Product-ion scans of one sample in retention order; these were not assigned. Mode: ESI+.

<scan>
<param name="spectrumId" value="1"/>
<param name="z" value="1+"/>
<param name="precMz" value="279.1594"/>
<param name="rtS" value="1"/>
<peak_mz>130.9010 149.0233 165.2107 201.0469 211.9129 220.9686 224.1811 229.9232 239.9203 259.1541</peak_mz>
<h>20 999 15 23 20 32 20 149 128 22</h>
</scan>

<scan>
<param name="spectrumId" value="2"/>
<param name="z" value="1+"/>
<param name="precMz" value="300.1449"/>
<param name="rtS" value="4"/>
<peak_mz>168.1621 181.9612 212.9308 215.1110 241.1913 242.1206 242.9954 246.0569 253.1890 255.2853 265.2709 281.2872 282.1737 283.1497</peak_mz>
<h>225 154 161 132 231 305 195 189 232 138 189 197 751 999</h>
</scan>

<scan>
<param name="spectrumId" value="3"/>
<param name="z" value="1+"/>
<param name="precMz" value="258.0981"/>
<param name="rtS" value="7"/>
<peak_mz>96.0177 106.1448 143.0796 167.2072 172.8184 177.1977 197.9868 200.1525 211.9876 214.2285 215.1301 215.8811 240.1893 241.2244</peak_mz>
<h>122 158 122 127 293 146 222 427 146 97 155 100 919 999</h>
</scan>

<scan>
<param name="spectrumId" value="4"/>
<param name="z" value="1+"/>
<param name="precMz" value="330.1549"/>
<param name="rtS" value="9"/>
<peak_mz>145.1405 186.1477 207.1711 211.0004 245.0318 258.0665 270.0939 285.9022 287.9633 288.7996 294.0757 295.0157 312.1599 313.0944</peak_mz>
<h>249 999 181 552 200 171 350 200 401 483 237 239 539 643</h>
</scan>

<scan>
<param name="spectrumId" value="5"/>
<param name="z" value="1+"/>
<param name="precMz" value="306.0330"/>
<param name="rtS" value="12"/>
<peak_mz>120.9819 138.9926 148.9882 164.9209 226.8854 247.9795 265.9901 275.9857 288.0224 306.0326</peak_mz>
<h>200 299 142 43 24 16 72 35 18 999</h>
</scan>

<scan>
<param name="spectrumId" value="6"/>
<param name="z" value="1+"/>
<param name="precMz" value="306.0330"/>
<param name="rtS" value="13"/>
<peak_mz>157.1501 185.0221 203.1828 220.9038 236.1700 244.0890 249.1770 265.2854 270.8106 276.0917 278.8995 287.2408 288.2144 289.1765</peak_mz>
<h>177 294 170 484 190 168 187 270 699 223 299 445 999 344</h>
</scan>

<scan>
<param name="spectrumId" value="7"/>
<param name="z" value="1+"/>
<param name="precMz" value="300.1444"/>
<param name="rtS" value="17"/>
<peak_mz>168.0609 199.1362 214.8889 225.2608 237.9016 238.8300 240.0348 258.7827 262.7842 264.0617 265.1197 282.1882 283.1741 300.1478</peak_mz>
<h>43 24 27 29 58 45 83 37 41 41 40 314 309 999</h>
</scan>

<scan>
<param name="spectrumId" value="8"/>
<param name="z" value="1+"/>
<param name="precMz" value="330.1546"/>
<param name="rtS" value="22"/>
<peak_mz>145.1393 186.1527 203.0904 207.2064 207.9890 211.0453 244.9883 248.0273 254.0679 270.0577 285.1783 294.0939 312.1259 313.0907</peak_mz>
<h>363 999 166 204 165 619 260 200 209 251 265 396 600 496</h>
</scan>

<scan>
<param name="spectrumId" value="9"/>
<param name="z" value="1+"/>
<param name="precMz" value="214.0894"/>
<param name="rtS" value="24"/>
<peak_mz>106.0677 125.1582 142.0353 158.0372 168.0371 169.2152 172.1923 173.0764 179.0355 195.1283 196.1762 197.2303</peak_mz>
<h>94 44 61 667 92 123 67 95 71 117 999 369</h>
</scan>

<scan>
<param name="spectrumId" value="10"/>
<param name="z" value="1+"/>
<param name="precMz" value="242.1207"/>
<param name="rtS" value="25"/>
<peak_mz>111.0358 134.1454 157.0081 164.0067 174.0906 182.9190 200.1412 205.1595 206.9021 214.1113 224.0393 225.0673</peak_mz>
<h>38 116 212 52 100 151 356 36 145 57 999 137</h>
</scan>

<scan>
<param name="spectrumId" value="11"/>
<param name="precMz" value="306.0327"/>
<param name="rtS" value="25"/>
<peak_mz>120.9819 138.9926 148.9883 164.9214 226.8853 247.9785 265.9903 275.9852 288.0230 306.0325</peak_mz>
<h>93 124 60 31 17 12 26 15 9 999</h>
</scan>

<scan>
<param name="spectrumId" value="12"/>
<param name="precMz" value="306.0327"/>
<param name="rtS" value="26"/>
<peak_mz>119.1170 220.9545 232.1281 234.1292 235.1706 259.1240 261.9608 265.0955 270.1440 279.0549 286.0829 288.2369 289.1147 296.7343</peak_mz>
<h>251 878 257 246 262 521 428 331 226 779 343 842 999 237</h>
</scan>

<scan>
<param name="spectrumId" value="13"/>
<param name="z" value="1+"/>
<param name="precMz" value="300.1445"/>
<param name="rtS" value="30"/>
<peak_mz>147.0628 159.1049 181.1810 200.0882 212.1646 225.1883 229.7928 239.0326 242.0623 257.9753 258.9778 282.2625 283.2327 300.1470</peak_mz>
<h>85 147 97 96 135 107 74 84 102 80 315 683 573 999</h>
</scan>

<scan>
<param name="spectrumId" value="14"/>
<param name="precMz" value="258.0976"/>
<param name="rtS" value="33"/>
<peak_mz>57.0801 103.0622 187.0802 198.1543 200.0077 212.0862 215.9737 217.0200 218.0057 223.2511 229.9164 239.2315 240.1567 241.1588</peak_mz>
<h>152 147 115 359 210 494 403 223 129 229 195 181 999 776</h>
</scan>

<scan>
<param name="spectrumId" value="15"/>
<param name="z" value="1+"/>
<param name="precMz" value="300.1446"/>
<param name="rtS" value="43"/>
<peak_mz>114.1224 150.1006 195.2071 200.1765 206.9938 214.9558 226.0318 226.9112 238.1617 242.0833 256.9563 272.2534 282.3507 283.2639</peak_mz>
<h>105 84 84 289 87 145 151 123 282 84 88 278 849 999</h>
</scan>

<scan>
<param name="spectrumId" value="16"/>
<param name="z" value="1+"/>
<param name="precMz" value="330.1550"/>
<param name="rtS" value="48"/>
<peak_mz>186.1305 207.1321 210.9843 213.1896 228.0835 244.9764 253.0872 258.2026 270.3351 271.3086 272.0710 288.9695 312.2772 313.1198</peak_mz>
<h>999 408 343 123 124 507 204 186 219 138 174 144 648 259</h>
</scan>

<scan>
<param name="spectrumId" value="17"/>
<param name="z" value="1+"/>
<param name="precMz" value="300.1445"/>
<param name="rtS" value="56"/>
<peak_mz>168.0341 169.0321 179.0560 225.2667 226.2573 240.0668 241.0748 259.0247 260.2422 272.2218 281.2682 282.1699 283.0872 289.9638</peak_mz>
<h>121 92 118 271 160 258 504 113 110 223 208 999 497 84</h>
</scan>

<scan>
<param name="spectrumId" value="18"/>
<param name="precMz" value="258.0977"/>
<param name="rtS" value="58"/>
<peak_mz>141.0760 151.0638 154.1432 185.0911 186.0487 195.0712 197.8282 220.1711 223.2788 226.1584 231.0774 235.8100 240.2496 241.1237</peak_mz>
<h>137 79 181 74 118 129 81 128 168 108 97 118 999 660</h>
</scan>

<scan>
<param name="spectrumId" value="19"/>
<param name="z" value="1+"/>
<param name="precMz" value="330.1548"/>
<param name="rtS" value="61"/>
<peak_mz>145.1630 186.0794 210.9970 245.0088 254.0715 269.0992 270.0331 271.2415 272.1652 274.1452 295.2850 311.3080 312.2440 313.2031</peak_mz>
<h>275 999 389 428 280 153 137 216 292 134 136 266 492 919</h>
</scan>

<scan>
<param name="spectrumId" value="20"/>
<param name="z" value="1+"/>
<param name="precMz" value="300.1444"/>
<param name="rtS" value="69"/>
<peak_mz>80.9164 208.1390 215.0840 225.1652 240.0497 240.9328 241.9824 254.2265 256.9749 264.0868 272.3009 281.2777 282.1184 283.2502</peak_mz>
<h>70 93 104 63 211 241 197 129 65 174 130 63 582 999</h>
</scan>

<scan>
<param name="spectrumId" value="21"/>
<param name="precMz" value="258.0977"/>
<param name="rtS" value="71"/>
<peak_mz>118.0439 135.1562 153.0342 158.1971 165.1460 172.0138 172.9024 198.9827 199.9798 216.9031 230.2400 239.1739 240.2506 241.1970</peak_mz>
<h>122 84 145 111 100 205 89 206 328 265 100 87 614 999</h>
</scan>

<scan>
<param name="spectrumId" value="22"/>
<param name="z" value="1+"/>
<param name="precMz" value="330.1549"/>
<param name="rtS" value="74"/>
<peak_mz>186.0431 187.1141 207.1865 210.9104 244.9911 249.0477 258.2462 270.1078 284.1555 285.0009 288.0135 300.7136 312.3546 313.1396</peak_mz>
<h>999 241 247 313 211 276 307 350 252 200 329 309 577 342</h>
</scan>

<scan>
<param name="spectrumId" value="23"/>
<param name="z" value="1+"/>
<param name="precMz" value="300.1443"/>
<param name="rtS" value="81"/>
<peak_mz>111.0986 122.1260 151.0531 157.0819 168.0320 175.1736 199.1028 240.2219 241.2297 244.1973 258.9302 271.3215 282.3254 283.3499</peak_mz>
<h>142 104 105 85 99 83 168 279 151 86 245 81 999 455</h>
</scan>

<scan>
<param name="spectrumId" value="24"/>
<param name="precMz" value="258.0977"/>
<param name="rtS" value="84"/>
<peak_mz>107.1372 126.0870 140.8445 157.9883 172.1803 186.0834 199.2253 199.9123 215.0870 216.9465 223.0702 228.9898 240.2166 241.2185</peak_mz>
<h>209 84 370 205 123 107 179 111 107 238 266 97 834 999</h>
</scan>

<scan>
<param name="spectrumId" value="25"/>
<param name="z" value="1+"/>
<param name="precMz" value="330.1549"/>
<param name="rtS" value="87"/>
<peak_mz>145.1252 186.0664 186.9899 207.1366 210.9389 242.0985 244.9034 258.0259 270.1019 272.0692 288.8343 295.0962 312.1679 313.1067</peak_mz>
<h>416 685 274 211 533 217 999 516 249 384 620 341 415 786</h>
</scan>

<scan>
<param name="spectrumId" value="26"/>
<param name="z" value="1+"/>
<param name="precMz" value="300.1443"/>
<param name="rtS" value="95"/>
<peak_mz>134.0609 153.0166 162.1205 178.9310 214.9577 225.9496 238.0424 239.8257 241.2840 242.9350 268.8991 272.1459 282.2480 283.2874</peak_mz>
<h>124 122 157 134 247 169 143 153 297 373 156 142 999 942</h>
</scan>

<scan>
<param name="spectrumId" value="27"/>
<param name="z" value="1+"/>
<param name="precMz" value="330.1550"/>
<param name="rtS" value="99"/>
<peak_mz>186.1879 187.0871 207.1633 211.1446 244.9999 253.2471 253.9806 257.8048 272.0696 288.9492 295.2167 312.0290 313.0053 325.9580</peak_mz>
<h>528 153 157 404 516 125 155 299 265 203 219 999 831 155</h>
</scan>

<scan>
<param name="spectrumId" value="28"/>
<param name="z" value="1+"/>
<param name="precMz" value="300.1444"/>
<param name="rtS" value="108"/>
<peak_mz>163.1661 215.0034 218.8519 230.2563 232.1854 237.9171 242.0921 243.1803 258.9854 265.2585 272.2754 277.0829 282.1854 283.1917</peak_mz>
<h>103 222 98 129 290 167 207 156 309 101 249 114 526 999</h>
</scan>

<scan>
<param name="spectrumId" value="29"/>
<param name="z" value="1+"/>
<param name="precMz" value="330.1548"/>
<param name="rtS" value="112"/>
<peak_mz>186.0901 210.9311 213.2617 244.7810 258.1760 263.1874 268.9825 270.0185 270.9167 272.1667 286.7842 287.6996 312.2415 313.2616</peak_mz>
<h>625 160 317 188 311 122 121 383 344 286 225 153 999 287</h>
</scan>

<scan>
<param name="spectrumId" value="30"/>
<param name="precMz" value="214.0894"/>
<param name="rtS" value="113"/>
<peak_mz>141.1230 158.0585 168.0189 195.0410 196.2239 197.2087</peak_mz>
<h>263 336 201 241 999 446</h>
</scan>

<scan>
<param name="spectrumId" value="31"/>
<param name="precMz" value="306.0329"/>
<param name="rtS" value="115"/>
<peak_mz>120.9820 138.9925 148.9883 164.9215 220.9706 226.8853 247.9801 265.9898 275.9868 288.0211 306.0325</peak_mz>
<h>77 127 68 24 12 19 9 25 18 8 999</h>
</scan>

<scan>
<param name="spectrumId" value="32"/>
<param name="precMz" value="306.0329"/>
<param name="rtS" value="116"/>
<peak_mz>220.9457 243.1183 246.0486 249.1914 260.2894 261.9167 262.9913 264.1800 266.2910 270.1499 278.7955 287.2952 288.2340 289.2515</peak_mz>
<h>999 351 591 234 184 329 689 183 218 461 253 360 659 233</h>
</scan>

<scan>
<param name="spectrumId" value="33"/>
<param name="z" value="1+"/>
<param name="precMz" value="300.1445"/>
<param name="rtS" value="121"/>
<peak_mz>199.1697 199.8050 226.1971 229.1428 240.2842 241.0004 247.0581 254.1687 256.0653 266.3040 272.3228 273.9361 282.2312 283.1456</peak_mz>
<h>104 109 85 91 171 108 111 396 206 133 501 86 859 999</h>
</scan>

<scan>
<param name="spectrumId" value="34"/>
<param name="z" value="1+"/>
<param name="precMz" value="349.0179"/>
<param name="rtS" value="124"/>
<peak_mz>171.0430 187.0015 189.9649 199.0494 201.0174 215.0330 233.0073 233.0435 245.0071 246.0149 259.0229 261.0383 305.0283 349.0180</peak_mz>
<h>78 63 48 86 44 537 55 208 36 51 214 560 983 999</h>
</scan>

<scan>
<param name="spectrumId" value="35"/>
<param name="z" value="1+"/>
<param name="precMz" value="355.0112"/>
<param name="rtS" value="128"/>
<peak_mz>180.1364 238.9136 247.1390 250.9951 266.0320 267.0359 281.2363 292.9550 294.9748 308.9954 310.0074 310.9532 336.9608 355.0132</peak_mz>
<h>26 61 105 36 166 137 27 296 403 787 999 933 435 114</h>
</scan>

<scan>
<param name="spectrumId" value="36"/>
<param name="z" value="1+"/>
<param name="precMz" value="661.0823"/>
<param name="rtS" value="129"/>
<peak_mz>315.1481 527.0533 528.0394 529.2753 541.1296 553.0617 561.3248 587.2679 599.0984 603.1418 611.2479 617.2224 629.3039 643.2835</peak_mz>
<h>108 106 646 199 265 190 109 220 175 143 177 237 999 869</h>
</scan>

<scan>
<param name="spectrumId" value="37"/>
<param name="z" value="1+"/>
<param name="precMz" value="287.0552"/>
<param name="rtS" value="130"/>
<peak_mz>177.1202 207.1248 224.9966 227.0942 243.0182 244.1101 250.9718 268.9962 270.0150</peak_mz>
<h>12 14 269 106 74 19 22 999 86</h>
</scan>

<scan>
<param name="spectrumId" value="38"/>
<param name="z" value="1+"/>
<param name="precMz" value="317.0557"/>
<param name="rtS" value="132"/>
<peak_mz>256.0184 257.1588 270.0664 270.9800 272.0048 274.2540 282.0264 285.0351 288.9720 298.1746 299.0427 300.1565 302.2316 317.0535</peak_mz>
<h>39 44 49 982 55 37 107 34 526 110 999 83 34 226</h>
</scan>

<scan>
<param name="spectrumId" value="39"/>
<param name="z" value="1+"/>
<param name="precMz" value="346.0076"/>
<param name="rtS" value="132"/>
<peak_mz>112.0994 168.0346 186.0087 186.0452 199.0166 212.0244 214.0379 214.0525 229.9985 242.0100 243.0064 258.0296 284.0202 302.0188</peak_mz>
<h>386 78 86 112 151 158 105 138 101 47 254 999 103 463</h>
</scan>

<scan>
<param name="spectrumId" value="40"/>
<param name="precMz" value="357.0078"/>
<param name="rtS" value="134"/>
<peak_mz>184.1643 198.0412 268.1497 294.9595 297.0904 311.0036 311.9979 313.0359 315.1957 324.1086 325.1533 338.1174 339.1501 340.1642</peak_mz>
<h>269 136 181 316 350 602 507 878 241 151 386 520 999 246</h>
</scan>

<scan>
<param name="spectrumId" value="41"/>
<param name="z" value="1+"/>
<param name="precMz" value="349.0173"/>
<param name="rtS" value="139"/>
<peak_mz>188.0123 214.9153 231.0930 260.9599 289.0813 304.0220 304.9725 313.0938 315.1383 316.1104 317.0707 330.0890 331.0983 332.1608</peak_mz>
<h>96 49 282 185 51 136 999 36 60 183 52 53 132 40</h>
</scan>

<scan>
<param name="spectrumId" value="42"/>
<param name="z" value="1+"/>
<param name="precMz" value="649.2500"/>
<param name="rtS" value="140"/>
<peak_mz>231.0810 299.1260 301.1064 319.1306 331.0940 427.1360 428.1471 429.1544 445.1338 472.1663 531.2136 549.2108 631.2593 632.2637</peak_mz>
<h>133 999 188 103 161 140 163 96 61 60 403 232 434 148</h>
</scan>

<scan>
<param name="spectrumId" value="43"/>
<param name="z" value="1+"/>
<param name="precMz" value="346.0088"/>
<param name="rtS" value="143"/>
<peak_mz>112.0993 168.0345 183.9930 186.0085 186.0450 199.0166 212.0244 214.0387 214.0536 229.9984 243.0063 258.0296 284.0203 302.0187</peak_mz>
<h>366 73 40 75 112 146 160 112 51 94 236 999 39 492</h>
</scan>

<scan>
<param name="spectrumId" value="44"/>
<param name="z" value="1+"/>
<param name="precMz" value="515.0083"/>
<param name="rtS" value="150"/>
<peak_mz>104.9921 186.9954 268.9985</peak_mz>
<h>332 999 507</h>
</scan>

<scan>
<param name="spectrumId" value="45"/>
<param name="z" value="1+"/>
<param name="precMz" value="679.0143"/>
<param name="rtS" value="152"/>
<peak_mz>104.9920 186.9955 268.9984 351.0016</peak_mz>
<h>109 471 999 13</h>
</scan>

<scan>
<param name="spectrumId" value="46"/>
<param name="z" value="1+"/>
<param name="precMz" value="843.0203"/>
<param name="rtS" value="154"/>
<peak_mz>432.9359 514.9434 596.9844 677.9742 678.9845 759.2673 760.9272</peak_mz>
<h>32 321 98 66 999 10 420</h>
</scan>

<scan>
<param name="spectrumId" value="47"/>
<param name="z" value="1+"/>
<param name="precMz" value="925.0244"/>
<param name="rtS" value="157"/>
<peak_mz>432.8734 514.9296 596.9280 678.9465 759.2982 760.9553 841.8038 842.9769</peak_mz>
<h>18 66 183 156 21 999 37 846</h>
</scan>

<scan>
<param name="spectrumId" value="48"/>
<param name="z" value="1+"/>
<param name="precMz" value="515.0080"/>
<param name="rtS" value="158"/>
<peak_mz>104.9921 186.9954 268.9984</peak_mz>
<h>331 999 478</h>
</scan>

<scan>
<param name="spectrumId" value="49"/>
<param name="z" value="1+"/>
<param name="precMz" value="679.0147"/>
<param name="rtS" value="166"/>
<peak_mz>104.9923 128.9532 186.9949 257.1311 268.9981 279.3386 299.1388 318.3695 404.7647 446.8488 501.1731 552.8093 581.8865 657.5781</peak_mz>
<h>112 192 464 41 999 41 66 40 51 129 123 71 49 48</h>
</scan>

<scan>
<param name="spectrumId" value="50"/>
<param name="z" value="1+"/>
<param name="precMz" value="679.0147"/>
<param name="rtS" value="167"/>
<peak_mz>312.9291 514.9570 528.1439 528.9940 538.9781 544.8660 580.8878 596.9175 626.6943 635.0583 647.3038 660.7943 661.4221 662.3557</peak_mz>
<h>135 962 149 223 138 178 135 970 165 546 328 320 999 320</h>
</scan>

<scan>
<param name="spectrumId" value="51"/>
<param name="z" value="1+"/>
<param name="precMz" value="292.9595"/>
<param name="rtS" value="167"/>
<peak_mz>128.9534 146.9253 186.9126 234.9179</peak_mz>
<h>999 16 11 29</h>
</scan>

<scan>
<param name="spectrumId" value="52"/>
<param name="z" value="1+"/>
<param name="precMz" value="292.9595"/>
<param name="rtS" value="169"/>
<peak_mz>101.1275 128.8965 149.1009 167.1323 232.0979 233.1163 234.9885 249.1299 261.1815 265.1067 274.2487 275.1466 276.2509 284.1609</peak_mz>
<h>110 999 54 46 52 108 132 50 88 44 84 316 62 60</h>
</scan>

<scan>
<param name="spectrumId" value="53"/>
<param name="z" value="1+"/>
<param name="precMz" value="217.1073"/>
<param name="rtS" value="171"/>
<peak_mz>85.0546 111.0551 129.0556 155.0415 173.0583 176.0535 199.0672</peak_mz>
<h>14 112 103 935 974 11 999</h>
</scan>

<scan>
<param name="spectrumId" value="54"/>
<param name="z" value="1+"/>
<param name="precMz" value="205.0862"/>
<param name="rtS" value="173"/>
<peak_mz>104.9923 106.0631 136.0759 160.8419 160.9498 162.0791 163.0848 164.9203 177.0948 178.9604 187.0864 187.1111 188.0707 205.0877</peak_mz>
<h>65 52 79 47 66 74 57 583 88 59 171 72 423 999</h>
</scan>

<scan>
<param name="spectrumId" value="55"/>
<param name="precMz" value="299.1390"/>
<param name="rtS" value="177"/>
<peak_mz>161.0939 193.1476 199.1330 212.0818 225.1911 239.1796 253.2741 255.1790 257.1281 263.2374 271.1730 281.3044 282.1373 284.2248</peak_mz>
<h>111 140 174 125 119 295 801 179 261 270 410 999 247 144</h>
</scan>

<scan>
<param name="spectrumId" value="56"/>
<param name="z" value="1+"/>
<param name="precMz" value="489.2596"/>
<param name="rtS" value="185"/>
<peak_mz>327.2731 328.3041 368.0431 390.9446 406.9966 429.0831 430.2293 431.0664 444.8925 446.0206 470.5637 471.1956 472.1648 480.9723</peak_mz>
<h>334 213 230 361 343 299 315 399 386 208 357 999 528 347</h>
</scan>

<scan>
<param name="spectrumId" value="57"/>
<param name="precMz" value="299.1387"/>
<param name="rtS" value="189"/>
<peak_mz>199.0822 211.1262 235.2883 239.1949 241.0260 253.2068 263.1248 264.0929 267.2733 271.0803 271.7432 281.2071 282.2689 283.9376</peak_mz>
<h>530 235 152 626 294 391 271 166 176 179 275 999 249 258</h>
</scan>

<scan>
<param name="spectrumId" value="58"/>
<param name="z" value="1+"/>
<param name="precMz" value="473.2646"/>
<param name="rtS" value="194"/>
<peak_mz>175.1765 235.1757 375.0090 391.1528 409.2979 411.1307 413.0931 415.1053 427.3772 428.9884 431.0385 437.3103 454.1649 455.1180</peak_mz>
<h>446 999 651 299 668 236 690 410 543 280 212 365 376 832</h>
</scan>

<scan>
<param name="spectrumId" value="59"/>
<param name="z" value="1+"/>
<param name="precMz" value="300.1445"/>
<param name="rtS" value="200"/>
<peak_mz>86.1158 130.1654 213.2116 228.8920 239.2056 240.1904 241.0736 242.3055 255.2020 256.1396 258.9864 281.2421 282.3383 283.1776</peak_mz>
<h>104 91 71 87 86 121 144 59 96 80 83 118 599 999</h>
</scan>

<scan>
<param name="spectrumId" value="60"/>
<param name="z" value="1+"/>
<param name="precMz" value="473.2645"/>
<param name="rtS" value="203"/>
<peak_mz>175.1790 324.9928 335.3036 380.8416 388.1042 397.2197 398.6795 401.1712 413.0529 415.0022 428.8380 453.9026 455.2988 464.2881</peak_mz>
<h>499 420 177 142 148 290 156 191 343 999 220 182 392 190</h>
</scan>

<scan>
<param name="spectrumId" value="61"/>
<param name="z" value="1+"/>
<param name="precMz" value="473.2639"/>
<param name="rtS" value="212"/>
<peak_mz>219.0468 249.2842 329.1388 374.3098 375.1088 400.2148 413.2117 415.1184 427.9441 428.9801 431.0583 437.3717 443.2754 455.1828</peak_mz>
<h>57 61 207 66 64 106 53 999 137 85 94 314 159 880</h>
</scan>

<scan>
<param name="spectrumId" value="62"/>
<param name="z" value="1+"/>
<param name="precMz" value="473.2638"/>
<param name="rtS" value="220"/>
<peak_mz>119.0406 194.1103 301.1700 354.9316 367.3254 375.1641 387.3201 398.9257 415.2986 436.4200 437.5001 441.1712 443.4374 455.5011</peak_mz>
<h>127 124 131 118 172 137 160 235 999 92 111 105 120 99</h>
</scan>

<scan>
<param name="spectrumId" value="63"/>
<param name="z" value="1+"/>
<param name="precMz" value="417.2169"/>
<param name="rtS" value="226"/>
<peak_mz>91.0546 117.1267 119.0733 120.0511 127.0182 128.0833 132.9850 134.0089 247.1571 248.1322 277.1609 278.1019 295.1156 296.0901</peak_mz>
<h>32 21 999 579 81 26 51 35 22 24 28 49 97 144</h>
</scan>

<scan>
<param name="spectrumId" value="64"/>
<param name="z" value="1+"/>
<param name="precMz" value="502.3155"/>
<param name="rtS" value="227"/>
<peak_mz>119.0853 135.0800 234.1345 264.2691 325.0898 368.2048 426.4502 471.8876</peak_mz>
<h>999 147 86 316 81 111 81 78</h>
</scan>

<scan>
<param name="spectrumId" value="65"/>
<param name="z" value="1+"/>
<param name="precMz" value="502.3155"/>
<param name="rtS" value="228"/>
<peak_mz>119.0487 264.2704 280.3192 295.1518 368.0479 413.3288 414.7043 415.3287 442.1021 445.1012 458.3506 483.8141 484.4231 485.2939</peak_mz>
<h>50 130 91 69 84 70 164 999 133 67 45 92 82 512</h>
</scan>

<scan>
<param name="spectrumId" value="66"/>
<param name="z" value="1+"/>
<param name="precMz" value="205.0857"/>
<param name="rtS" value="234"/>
<peak_mz>128.1620 149.1619 160.9493 163.9688 164.9192 178.9595 187.0733 187.1105 205.0883</peak_mz>
<h>51 54 91 56 96 80 74 86 999</h>
</scan>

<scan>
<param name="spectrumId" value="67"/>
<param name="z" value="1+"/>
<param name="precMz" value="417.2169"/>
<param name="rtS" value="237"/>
<peak_mz>91.0776 117.0472 119.0546 120.0483 126.9802 128.0722 133.0291 134.0343 248.1556 277.1676 278.0886 280.1315 295.0909 296.0767</peak_mz>
<h>34 23 999 632 86 28 57 30 27 39 54 23 114 177</h>
</scan>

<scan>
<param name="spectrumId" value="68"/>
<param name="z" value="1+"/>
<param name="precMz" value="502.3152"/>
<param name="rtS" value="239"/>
<peak_mz>119.0345 264.3162 280.3222 281.1552 368.1985 397.1764 415.1907 439.2488 457.2361 467.2659 470.4451 483.5748 484.2425 485.3402</peak_mz>
<h>41 42 35 24 26 51 999 30 31 34 27 24 51 248</h>
</scan>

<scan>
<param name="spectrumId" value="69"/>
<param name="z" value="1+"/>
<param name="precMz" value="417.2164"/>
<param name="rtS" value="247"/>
<peak_mz>91.0843 119.0660 120.0668 127.0280 128.0130 133.0463 134.0310 247.0903 248.1846 277.0899 278.0951 280.1566 295.1046 296.1032</peak_mz>
<h>42 999 588 75 25 52 29 18 20 29 47 21 103 159</h>
</scan>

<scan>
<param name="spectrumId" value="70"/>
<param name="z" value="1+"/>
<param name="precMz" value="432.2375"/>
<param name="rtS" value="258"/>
<peak_mz>270.2498 271.1900 318.9171 320.9155 322.9024 368.3680 371.9154 373.2258 374.0881 378.2879 390.8556 396.2708 414.2334 415.2208</peak_mz>
<h>17 16 17 42 39 24 14 17 16 103 14 999 743 509</h>
</scan>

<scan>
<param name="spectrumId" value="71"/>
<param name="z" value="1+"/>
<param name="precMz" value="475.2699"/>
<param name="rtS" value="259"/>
<peak_mz>303.1086 317.2791 330.8954 341.0820 359.1965 389.9338 399.1972 412.0634 415.1063 416.1995 417.2625 438.8456 456.4105 457.3250</peak_mz>
<h>378 181 130 314 409 198 162 143 859 485 418 267 249 999</h>
</scan>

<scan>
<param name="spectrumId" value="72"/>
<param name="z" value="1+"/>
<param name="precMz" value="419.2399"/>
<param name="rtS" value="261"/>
<peak_mz>119.1542 120.1014 127.1454 149.0185 275.1724 293.2266 359.1255 363.2250 383.3560 389.2432 390.9195 400.4025 401.2343 402.3293</peak_mz>
<h>486 697 245 200 475 322 450 434 205 290 223 377 999 203</h>
</scan>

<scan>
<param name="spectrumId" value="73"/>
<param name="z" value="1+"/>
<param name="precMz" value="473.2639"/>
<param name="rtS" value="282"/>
<peak_mz>119.1316 329.0833 330.2155 339.2714 352.9823 391.3675 412.9485 415.1100 417.2599 428.4971 429.1042 437.2324 455.2189 456.3043</peak_mz>
<h>82 267 76 95 123 59 215 177 54 60 49 204 999 215</h>
</scan>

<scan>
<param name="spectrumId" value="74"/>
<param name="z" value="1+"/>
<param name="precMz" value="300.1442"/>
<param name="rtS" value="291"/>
<peak_mz>106.0883 212.1900 239.1752 240.2202 241.1154 242.2675 242.9987 244.1013 263.9821 271.2521 272.3375 281.1644 282.1678 283.1153</peak_mz>
<h>80 136 128 117 105 115 137 999 210 64 178 83 985 458</h>
</scan>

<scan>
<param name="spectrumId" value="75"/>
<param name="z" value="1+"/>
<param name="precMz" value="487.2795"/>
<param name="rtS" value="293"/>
<peak_mz>402.8543 405.0059 408.7574 427.2753 428.7935 442.8524 443.8772 451.2827 452.1906 455.2517 468.4668 469.2817 470.2697 478.0741</peak_mz>
<h>165 178 119 243 532 361 166 232 157 185 161 999 412 240</h>
</scan>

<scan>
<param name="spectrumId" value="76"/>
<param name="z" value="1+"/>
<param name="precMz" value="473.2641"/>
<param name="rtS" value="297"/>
<peak_mz>329.1606 330.1708 357.3031 375.2349 390.8282 413.0870 414.4057 415.2321 431.1672 432.1124 437.3442 454.4862 455.2813 456.2613</peak_mz>
<h>180 177 130 148 167 616 391 402 180 170 369 278 999 181</h>
</scan>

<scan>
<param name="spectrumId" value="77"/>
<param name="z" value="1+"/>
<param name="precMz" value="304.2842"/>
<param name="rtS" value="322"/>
<peak_mz>71.0561 74.0767 85.1199 118.0445 122.0838 242.3016 256.2161 286.2007 287.1390</peak_mz>
<h>39 79 35 40 999 13 183 256 120</h>
</scan>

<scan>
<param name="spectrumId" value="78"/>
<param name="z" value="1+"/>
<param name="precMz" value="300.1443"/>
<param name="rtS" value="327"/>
<peak_mz>131.9710 168.0306 195.1936 197.1904 199.0999 240.0790 241.2777 253.2397 256.8832 258.9745 263.9636 272.2591 282.0912 283.1219</peak_mz>
<h>98 150 169 77 131 507 98 79 102 258 216 221 999 686</h>
</scan>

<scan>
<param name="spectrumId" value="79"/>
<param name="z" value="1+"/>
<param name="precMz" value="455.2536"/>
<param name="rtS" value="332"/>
<peak_mz>357.3528 367.2301 371.1659 373.1263 394.4270 395.2402 396.9953 413.6523 414.2922 418.8056 419.4885 423.4001 437.2314 438.3209</peak_mz>
<h>111 92 108 206 141 378 447 132 107 113 125 102 999 228</h>
</scan>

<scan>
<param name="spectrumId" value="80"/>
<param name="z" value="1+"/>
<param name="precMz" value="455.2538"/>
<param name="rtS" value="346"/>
<peak_mz>95.0854 102.0878 128.9537 186.0586 243.1794 280.0576 306.6958 437.3412</peak_mz>
<h>599 489 520 802 553 429 451 999</h>
</scan>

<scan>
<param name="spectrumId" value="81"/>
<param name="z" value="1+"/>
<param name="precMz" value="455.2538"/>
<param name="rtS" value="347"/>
<peak_mz>228.2294 347.1269 355.7386 367.2807 371.0697 395.0577 396.0616 397.1385 411.0690 412.9788 419.2036 427.0841 437.3538 438.2668</peak_mz>
<h>127 158 999 87 125 628 116 267 95 86 168 97 721 211</h>
</scan>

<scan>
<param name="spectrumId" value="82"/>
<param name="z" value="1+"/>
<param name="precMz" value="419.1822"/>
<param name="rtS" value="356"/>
<peak_mz>127.1224 159.0773 160.0784 275.1278 293.2483 359.1363 361.0327 373.2358 377.1298 382.3488 383.3734 391.4100 400.3665 401.3841</peak_mz>
<h>293 359 87 247 180 274 125 105 97 175 248 106 232 999</h>
</scan>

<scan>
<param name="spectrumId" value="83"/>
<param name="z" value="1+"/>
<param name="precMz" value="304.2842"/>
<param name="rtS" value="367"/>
<peak_mz>70.9135 74.0992 86.0857 106.0940 116.0530 118.0401 122.0725 242.2943 256.2380 256.8875 260.2674 268.2883 286.2423</peak_mz>
<h>21 82 40 13 11 47 479 28 999 31 33 20 348</h>
</scan>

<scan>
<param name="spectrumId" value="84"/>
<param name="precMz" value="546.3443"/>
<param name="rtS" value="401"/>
<peak_mz>104.1067 105.1101 124.9995 181.0260 184.0733 185.0769 186.0775 258.1103 527.3325 528.3349 546.3453</peak_mz>
<h>410 102 20 14 999 260 56 12 232 59 103</h>
</scan>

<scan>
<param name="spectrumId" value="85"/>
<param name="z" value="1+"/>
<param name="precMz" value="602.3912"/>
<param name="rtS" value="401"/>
<peak_mz>104.1066 133.0854 184.0730 221.0064 266.0634 412.6785 439.2082 483.2447 485.2530 486.2823 502.3270 542.3135 543.1907 602.3946</peak_mz>
<h>999 53 54 43 61 23 37 132 42 128 48 60 32 22</h>
</scan>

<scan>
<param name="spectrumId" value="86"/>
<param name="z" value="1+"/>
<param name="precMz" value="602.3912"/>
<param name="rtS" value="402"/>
<peak_mz>415.2744 416.2160 542.2821 543.1951 544.2768 584.3706 585.3374</peak_mz>
<h>11 26 247 70 999 96 233</h>
</scan>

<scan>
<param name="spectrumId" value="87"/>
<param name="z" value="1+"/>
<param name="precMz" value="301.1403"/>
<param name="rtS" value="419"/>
<peak_mz>151.1774 173.1712 205.1665 213.2112 215.1256 240.2834 241.1754 245.1893 254.2773 255.1631 258.9342 272.1340 282.2816 283.2174</peak_mz>
<h>101 133 92 209 148 496 449 737 568 707 254 108 272 999</h>
</scan>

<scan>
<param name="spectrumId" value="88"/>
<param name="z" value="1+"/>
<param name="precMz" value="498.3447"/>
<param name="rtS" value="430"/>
<peak_mz>124.9365 184.0646 185.0702 186.0786 478.6804 479.3662 480.3213</peak_mz>
<h>16 861 317 128 47 999 466</h>
</scan>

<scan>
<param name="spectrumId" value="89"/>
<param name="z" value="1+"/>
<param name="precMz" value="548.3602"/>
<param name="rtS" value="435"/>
<peak_mz>184.0769 185.0508 186.0871 487.2722 529.3527 530.3521 531.4873</peak_mz>
<h>331 94 24 36 999 724 25</h>
</scan>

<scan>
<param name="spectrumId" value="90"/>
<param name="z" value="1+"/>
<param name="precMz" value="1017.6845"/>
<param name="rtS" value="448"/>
<peak_mz>478.2983 496.3088 504.3122 510.3502 518.3328 519.3299 520.3542 521.6443 522.3262 523.0049 536.3615 625.3967 679.3770 958.5844</peak_mz>
<h>163 999 121 74 30 62 71 95 913 28 57 345 68 30</h>
</scan>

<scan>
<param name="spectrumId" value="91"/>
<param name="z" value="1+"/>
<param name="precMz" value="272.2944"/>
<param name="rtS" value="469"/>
<peak_mz>62.0535 201.2035 227.2221 229.0137 244.3077 254.2542 255.1500</peak_mz>
<h>64 19 16 17 250 999 45</h>
</scan>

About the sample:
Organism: Homo sapiens
This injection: method: LC-MS positive mode, Orbitrap Velos, CSH column; extract: modified Folch chloroform/methanol; material: plasma
Project: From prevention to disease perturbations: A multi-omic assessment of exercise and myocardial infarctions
